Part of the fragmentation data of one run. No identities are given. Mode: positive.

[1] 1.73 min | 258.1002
```
(258.0970 1000)
(132.9261 18)
(119.1515 16)
(94.8973 15)
```

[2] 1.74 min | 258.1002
```
(240.2735 1000)
(241.1640 376)
(198.1671 218)
(143.8436 112)
(217.0644 78)
```

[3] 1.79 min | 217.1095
```
(173.1309 1000)
(155.1177 991)
(199.1607 647)
(130.0810 235)
(175.9960 141)
(159.1657 119)
(129.1053 119)
(157.0049 83)
(158.1226 68)
(133.1163 55)
(111.0082 37)
```

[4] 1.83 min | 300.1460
```
(268.2982 1000)
(283.2410 386)
(273.3198 92)
(181.1334 67)
(83.0759 37)
```

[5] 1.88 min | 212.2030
```
(86.1203 1000)
(194.1385 680)
(195.1599 567)
(178.1888 562)
(151.1264 544)
(136.1397 351)
(152.0406 239)
(184.2387 236)
(180.1689 169)
(141.1639 88)
(125.9247 60)
```

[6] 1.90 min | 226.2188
```
(209.1640 1000)
(208.1559 907)
(155.1595 245)
(150.0516 221)
(100.1268 154)
(193.2223 137)
(194.0947 116)
(185.0760 112)
(138.9969 104)
(167.9468 97)
(152.1125 92)
(140.0606 62)
(179.1627 59)
```

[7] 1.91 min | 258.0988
```
(258.0965 1000)
(227.7362 20)
(198.0546 20)
(163.8076 17)
```

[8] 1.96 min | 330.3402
```
(330.3381 1000)
(269.2673 76)
(145.1044 24)
(129.8391 11)
(294.9707 9)
(174.1759 9)
(276.2889 8)
(129.8499 8)
(94.9275 8)
(223.2048 8)
(112.0365 8)
```

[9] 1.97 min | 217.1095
```
(199.1121 1000)
(155.1618 669)
(173.0909 647)
(147.1604 202)
(129.0858 169)
(161.1631 137)
(122.9320 90)
(158.0903 86)
(87.0094 34)
```

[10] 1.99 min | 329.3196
```
(268.2648 1000)
(329.3176 317)
(98.9846 114)
(174.9929 50)
(280.2220 36)
(208.7996 30)
```

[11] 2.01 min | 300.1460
```
(283.3056 1000)
(166.1597 422)
(224.9170 309)
(72.0459 279)
(254.2624 222)
(192.2399 207)
(212.1297 127)
(272.3098 84)
```

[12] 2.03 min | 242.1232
```
(224.2653 1000)
(225.2527 566)
(108.1042 128)
(142.1765 91)
(207.2026 60)
(186.1270 52)
(222.2568 34)
```

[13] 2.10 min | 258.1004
```
(258.0969 1000)
(193.9142 17)
(144.8341 17)
(163.7961 17)
(212.1886 16)
(198.1408 16)
(229.8282 16)
(216.1293 16)
(157.0767 16)
(191.1012 16)
(216.9677 15)
```

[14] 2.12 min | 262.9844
```
(105.0525 1000)
(150.1461 345)
(219.1129 315)
(155.1881 314)
(205.1452 308)
(178.9968 177)
(207.2642 95)
(123.0144 79)
```

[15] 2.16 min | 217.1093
```
(199.1461 1000)
(173.1333 916)
(155.0645 794)
(111.0906 202)
(128.9918 184)
```

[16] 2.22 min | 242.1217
```
(225.2045 1000)
(224.1843 915)
(207.2845 265)
(102.3819 156)
(197.4480 100)
(60.4434 71)
(69.1773 62)
(154.6600 37)
```

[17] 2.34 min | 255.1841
```
(237.1710 1000)
(199.1696 305)
(183.1585 265)
(219.8530 227)
(114.1134 212)
(209.0547 150)
(147.0308 139)
(139.0580 110)
(238.2318 100)
(149.1117 93)
(125.1339 80)
(137.0400 80)
(181.1787 76)
(76.1060 76)
(213.1104 75)
(83.0338 67)
(216.8907 65)
(211.2173 65)
(123.0983 62)
(156.8458 32)
```

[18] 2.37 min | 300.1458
```
(283.1698 1000)
(282.2366 289)
(268.2772 260)
(238.2800 113)
(281.2997 59)
(239.2640 57)
(136.0728 47)
(137.0432 31)
```

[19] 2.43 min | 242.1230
```
(225.2187 1000)
(224.2422 812)
(180.2323 119)
(214.2011 95)
(178.1636 95)
(207.2442 59)
(100.1186 56)
(109.1442 53)
```

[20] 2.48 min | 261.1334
```
(243.1621 1000)
(200.1699 417)
(215.2475 224)
(229.1900 178)
(179.0388 113)
(109.0849 108)
(231.1776 97)
(201.1572 93)
(138.1134 87)
(129.0767 66)
(204.1783 62)
(225.2771 58)
(199.0992 42)
```

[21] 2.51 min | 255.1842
```
(237.2700 1000)
(187.0435 782)
(172.9970 710)
(195.2209 165)
(128.9410 154)
(155.1410 149)
(183.1248 133)
(185.0815 105)
(172.0004 101)
(121.1547 77)
(101.0848 61)
(135.1719 55)
(220.1725 53)
(223.1723 42)
(91.0929 33)
```

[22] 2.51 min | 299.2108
```
(198.1438 1000)
(268.2755 345)
(155.1584 154)
(256.2351 107)
(238.2913 87)
(282.3092 78)
(281.2333 76)
(199.0939 69)
(267.2064 50)
(137.0559 47)
(280.3385 39)
(184.2084 37)
(211.1049 35)
(254.3020 34)
```

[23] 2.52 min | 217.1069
```
(199.2181 1000)
(155.1493 597)
(111.0182 141)
(176.0763 98)
(185.2077 51)
(175.2082 34)
```

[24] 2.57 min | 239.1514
```
(133.0585 1000)
(89.1264 322)
(177.1123 274)
(221.1746 179)
(195.1704 165)
(151.1653 113)
```

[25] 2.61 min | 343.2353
```
(201.1606 1000)
(282.2441 535)
(199.1449 323)
(116.0710 267)
(343.2365 236)
(130.0875 66)
(159.1138 39)
(197.1293 35)
```

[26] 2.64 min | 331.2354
```
(185.1550 1000)
(199.1919 193)
(256.2123 117)
(187.1928 109)
(270.2716 70)
```

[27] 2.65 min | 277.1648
```
(141.0807 1000)
(245.2625 999)
(219.2023 799)
(203.0791 653)
(259.2947 503)
(231.0801 489)
(221.2032 366)
(235.2008 360)
(138.1469 297)
(230.0791 271)
(171.1934 210)
(163.1286 196)
(199.2395 164)
(159.0826 162)
(151.0542 141)
(96.0257 122)
(216.7823 114)
(206.1811 86)
(202.1857 31)
```

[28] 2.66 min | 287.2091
```
(226.1652 1000)
(255.1758 918)
(155.1064 143)
(269.2655 105)
(270.2497 92)
(177.1692 47)
(187.1125 42)
(123.0991 40)
(113.0754 36)
```

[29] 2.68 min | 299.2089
```
(198.1628 1000)
(268.3383 141)
(256.1978 118)
(281.3528 116)
(155.1924 90)
(238.2188 87)
(267.2508 84)
(184.2380 72)
(217.1957 49)
(199.2142 42)
```

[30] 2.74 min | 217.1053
```
(155.1554 1000)
(173.0907 859)
(84.0862 576)
(199.1756 501)
(186.1948 254)
(200.1456 84)
(147.0165 36)
(101.0815 35)
```

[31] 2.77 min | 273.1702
```
(212.1794 1000)
(255.1200 245)
(201.1032 203)
(185.0068 168)
(187.0486 129)
(241.1470 87)
(149.1496 81)
(215.0749 68)
(199.0975 56)
(248.2571 50)
(256.0793 39)
(225.8216 37)
```

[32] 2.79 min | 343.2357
```
(282.2439 1000)
(201.1605 859)
(343.2363 418)
(199.1452 259)
(116.0710 145)
(197.1296 42)
```

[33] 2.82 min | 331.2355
```
(185.1431 1000)
(199.1670 229)
(256.2103 118)
```

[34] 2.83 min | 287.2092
```
(255.2820 1000)
(270.2233 645)
(229.1931 266)
(205.0119 173)
(243.1101 161)
(227.1397 155)
(230.9125 155)
(187.0240 100)
(176.8824 94)
(271.0562 60)
```

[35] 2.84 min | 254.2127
```
(236.2198 1000)
(222.2679 346)
(136.0929 164)
(114.1175 153)
(208.1941 151)
(184.1028 146)
(237.0400 141)
(187.0939 94)
(212.1044 89)
(158.0892 88)
(194.0923 50)
```

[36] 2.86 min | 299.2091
```
(299.2092 1000)
(198.1609 282)
(155.1185 167)
(268.2644 100)
(267.1812 34)
(116.0716 18)
(210.1609 17)
(282.2816 11)
(256.1669 11)
(157.8388 10)
```

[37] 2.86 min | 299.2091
```
(198.1065 1000)
(281.3343 276)
(199.1418 255)
(155.1276 209)
(282.3011 194)
(267.2567 167)
(238.1055 116)
(211.1334 115)
(225.2803 79)
(271.2590 73)
(137.1519 72)
(239.2539 69)
(256.2170 63)
(291.7864 60)
(189.0516 60)
(101.1086 51)
(113.1364 50)
(107.1179 47)
(130.0269 44)
(243.3015 43)
(235.2927 39)
(83.0984 38)
```

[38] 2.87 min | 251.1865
```
(128.9540 1000)
(117.0910 181)
(188.1609 46)
(214.9317 40)
(114.0941 40)
(216.1039 39)
```

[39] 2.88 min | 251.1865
```
(117.1551 1000)
(175.2014 337)
(193.2466 126)
(129.0453 113)
(173.2095 38)
(101.1125 37)
(123.1357 34)
```

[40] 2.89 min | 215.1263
```
(197.3518 1000)
(198.4922 205)
(129.1238 171)
(85.2190 71)
(127.2267 59)
(102.3015 41)
(81.1494 40)
```

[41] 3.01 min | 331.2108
```
(331.2104 1000)
(185.1294 147)
(270.2094 37)
(199.1459 35)
(98.9850 34)
(270.2465 29)
(104.9931 29)
(245.2513 19)
(110.0973 19)
(174.8501 18)
(239.2957 18)
(212.1805 16)
```

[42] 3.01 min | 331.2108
```
(185.1417 1000)
(313.2631 775)
(270.1684 506)
(269.3157 382)
(187.1437 338)
(253.1030 206)
(199.1582 158)
(303.3332 151)
(295.3533 136)
(255.0807 116)
(241.1518 90)
(229.0877 74)
(315.1516 70)
(314.3344 62)
(175.0996 57)
(133.1384 54)
(215.2534 52)
(233.1340 52)
(239.2765 51)
(156.1786 48)
(275.1684 47)
(99.0582 47)
```

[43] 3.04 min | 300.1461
```
(282.2985 1000)
(283.2139 763)
(254.3074 410)
(281.2743 217)
(169.1835 208)
(239.2764 182)
(199.1907 129)
(112.0237 105)
(177.2245 94)
(203.1209 82)
(225.2543 80)
(226.1988 76)
(257.1900 60)
(95.1127 31)
```

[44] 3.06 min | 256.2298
```
(238.2552 1000)
(183.1946 132)
(128.0904 101)
(156.1165 101)
(203.2018 80)
(136.1727 71)
(141.1329 37)
(116.1046 35)
(224.1981 35)
```

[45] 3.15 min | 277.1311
```
(259.0571 1000)
(235.2855 438)
(233.2442 378)
(135.0638 370)
(245.2527 284)
(219.1673 241)
(203.2312 236)
(207.0896 236)
(249.3130 223)
(195.2450 207)
(220.2556 203)
(171.9518 124)
(218.1065 117)
(85.0576 84)
(232.1753 67)
(149.1676 49)
```

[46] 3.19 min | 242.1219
```
(225.2679 1000)
(224.2605 827)
(213.2694 284)
(106.0071 145)
(201.0517 88)
(169.2196 53)
```

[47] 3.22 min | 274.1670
```
(172.0995 1000)
(257.1784 641)
(234.7420 458)
(256.1330 287)
(216.1519 258)
(116.1139 225)
(231.1326 159)
(211.1436 130)
(206.0847 107)
(202.2112 85)
(185.1383 76)
(137.0768 46)
```

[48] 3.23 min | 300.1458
```
(268.3060 1000)
(283.2673 437)
(254.1796 284)
(281.2384 87)
(155.9801 72)
(284.6842 50)
(89.1209 48)
(102.0620 33)
(255.1697 32)
```

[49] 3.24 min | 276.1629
```
(218.2049 1000)
(171.2144 146)
(118.0261 79)
(164.1691 73)
(205.0970 63)
(258.2282 49)
(172.1384 43)
(216.2579 39)
(116.1058 34)
(174.1695 31)
```

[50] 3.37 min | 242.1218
```
(242.1214 1000)
(224.1670 33)
(227.2133 15)
(176.9200 13)
```

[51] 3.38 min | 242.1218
```
(225.1992 1000)
(224.1425 814)
(141.9452 280)
(157.8689 101)
(143.0866 89)
(157.0141 48)
(186.1123 43)
```

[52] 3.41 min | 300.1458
```
(268.3158 1000)
(282.3306 492)
(283.2991 311)
(255.1068 112)
(225.2309 107)
(239.9093 105)
(210.9786 97)
(99.1123 90)
(229.2714 79)
(141.0493 59)
(226.2231 53)
(138.0965 49)
(111.0328 46)
(81.0331 41)
(173.1891 31)
```

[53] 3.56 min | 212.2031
```
(86.0506 1000)
(195.0944 969)
(124.1488 177)
(140.1343 111)
(169.1451 96)
(180.1792 57)
```

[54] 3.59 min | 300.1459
```
(238.2761 1000)
(283.2186 643)
(282.2631 530)
(269.3047 312)
(254.1747 209)
(200.0992 109)
(129.0805 99)
(159.1933 98)
(281.1801 95)
(158.1418 92)
(198.0794 88)
(241.0444 80)
(229.0935 74)
(163.1802 70)
(107.9890 59)
(272.1133 53)
(133.1000 39)
(155.1058 36)
```

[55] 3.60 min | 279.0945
```
(195.0937 1000)
(205.1197 882)
(89.0401 750)
(177.1530 612)
(173.1782 572)
(133.0919 557)
(261.1958 487)
(149.0117 462)
(217.1476 176)
(243.2211 163)
(220.9959 159)
(129.0909 121)
(191.1905 97)
(151.0860 89)
(197.1507 86)
(180.0094 77)
(119.1055 75)
(123.0978 57)
(167.1397 50)
(233.2425 48)
(235.2315 48)
(146.9903 47)
```

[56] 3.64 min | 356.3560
```
(339.2932 1000)
(338.3876 988)
(272.0315 684)
(297.7519 639)
(222.2080 524)
(246.0678 375)
(292.3342 317)
(296.2647 265)
(249.2764 250)
(325.3760 242)
(323.3775 234)
(158.2047 229)
(324.2529 223)
(133.0942 206)
(170.1708 175)
(271.2365 174)
(298.3666 170)
(136.1529 154)
(295.3153 151)
(163.1588 146)
(200.1599 82)
(255.2574 74)
```

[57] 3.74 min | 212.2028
```
(136.1442 1000)
(194.1923 624)
(99.0686 367)
(152.1652 365)
(178.1862 336)
(184.1067 260)
(112.1286 200)
(126.0470 149)
(100.0941 108)
(142.1602 106)
(138.1175 94)
(81.0900 92)
(166.9907 89)
(124.1538 41)
```

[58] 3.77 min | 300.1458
```
(282.3294 1000)
(283.2596 310)
(281.2908 224)
(255.2668 114)
(209.0757 77)
(225.2055 62)
(235.2469 58)
(84.0884 42)
(243.2767 40)
```

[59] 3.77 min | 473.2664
```
(391.0912 1000)
(415.3072 763)
(413.2812 653)
(455.3797 555)
(312.3752 482)
(429.4604 373)
(293.2990 363)
(251.1559 307)
(414.2568 301)
(331.1356 261)
(357.2660 226)
(456.3590 217)
(123.0879 188)
(350.4325 182)
(194.9974 172)
(417.2689 144)
(463.9268 142)
(454.3556 140)
(412.3761 129)
(443.2474 117)
(256.8837 105)
(353.4387 83)
```

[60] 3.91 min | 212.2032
```
(180.2274 1000)
(153.1205 918)
(136.0529 614)
(123.1034 555)
(195.2317 534)
(126.1256 478)
(98.0732 247)
(142.1853 140)
(140.1144 56)
```

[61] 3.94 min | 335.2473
```
(274.1944 1000)
(238.2175 743)
(335.2473 241)
(299.2705 40)
```

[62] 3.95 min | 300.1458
```
(300.1456 1000)
(268.2629 32)
(282.2825 8)
(224.1640 7)
(274.0383 7)
(255.2573 7)
(282.2452 7)
(99.9286 7)
(180.8093 6)
(125.8532 6)
(269.2683 6)
(192.8417 6)
(100.0506 6)
```

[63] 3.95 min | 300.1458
```
(268.3369 1000)
(282.3510 465)
(283.2243 309)
(238.2650 152)
(281.2236 105)
(240.2590 99)
(128.9372 60)
(271.3216 54)
(272.3363 37)
(280.0800 34)
(185.0877 33)
```

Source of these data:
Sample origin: Homo sapiens
Acquired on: LTQ Orbitrap Velos
Strain: HEK293T
Material: cells
Treatment: viral protein NSP11 plasmid
Time: 48 h
Title: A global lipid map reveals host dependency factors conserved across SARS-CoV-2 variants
